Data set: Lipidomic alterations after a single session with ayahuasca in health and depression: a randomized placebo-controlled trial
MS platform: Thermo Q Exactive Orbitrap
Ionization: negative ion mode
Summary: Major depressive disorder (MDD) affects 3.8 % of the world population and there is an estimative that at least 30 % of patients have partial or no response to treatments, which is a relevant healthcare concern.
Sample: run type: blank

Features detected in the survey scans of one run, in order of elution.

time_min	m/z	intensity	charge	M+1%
13.68	215.0100	3.8e5	-	-
13.68	779.9936	1.4e5	-	-
13.68	287.1505	1.2e5	-	-
13.69	636.9756	1.4e5	-	-
13.69	226.1449	1.4e5	-	-
13.70	141.0229	3.6e5	-	-
13.70	127.9965	1.9e5	-	-
13.71	247.0136	2.9e5	-	-
13.71	231.0359	1.3e5	-	-
13.73	174.0020	3.8e5	-	-
13.73	125.9002	2.5e5	-	-
13.73	171.0274	2.1e5	-	-
13.73	216.0045	1.6e5	-	-
13.73	158.9889	1.5e5	-	-
13.73	141.0252	1.5e5	-	-
13.73	209.0042	1.3e5	-	-
13.73	194.9889	1.1e5	-	-
13.73	122.0248	1.1e5	-	-
13.73	674.9131	9.4e4	-	-
13.74	375.2023	9.8e4	-	-
13.74	299.1862	8.3e4	-	-
13.75	434.9200	3.6e5	-	-
13.75	516.9226	1.6e5	-	-
13.75	305.1604	9.3e4	-	-
13.75	336.9398	8.9e4	-	-
13.76	352.9173	4.4e5	-	-
13.76	440.9373	1.7e5	-	-
13.76	217.0900	1.6e5	-	-
13.76	217.0201	1.5e5	-	-
13.76	178.9506	1.4e5	-	-
13.76	819.5944	1.3e5	-	-
13.76	260.9538	1.2e5	-	-
13.76	101.0244	8.5e4	-	-
13.76	111.0202	8.2e4	-	-
13.76	146.9185	8.1e4	-	-
13.78	178.9631	3.7e5	-	-
13.78	141.0623	1.4e5	-	-
13.78	216.9094	1.0e5	-	-
13.78	292.9053	9.1e4	-	-
13.79	282.9481	1.9e5	-	-
13.79	215.1651	8.1e4	-	-
13.79	256.9456	7.9e4	-	-
13.79	285.2709	7.8e4	-	-
13.80	336.8593	1.0e5	-	-
13.80	253.1445	9.0e4	-	-
13.81	148.9701	2.8e5	-	-
13.81	147.9629	1.8e5	-	-
13.81	221.8003	1.1e5	-	-
13.81	201.9970	1.0e5	-	-
13.81	297.2798	8.8e4	-	-
13.84	197.0203	8.5e4	-	-
13.84	201.1497	8.2e4	-	-
13.84	185.0454	8.2e4	-	-
13.85	182.9886	8.7e4	-	-
13.85	299.2228	8.0e4	-	-
13.86	240.0590	1.0e5	-	-
13.90	167.0713	8.7e4	-	-
13.90	330.9471	8.0e4	-	-
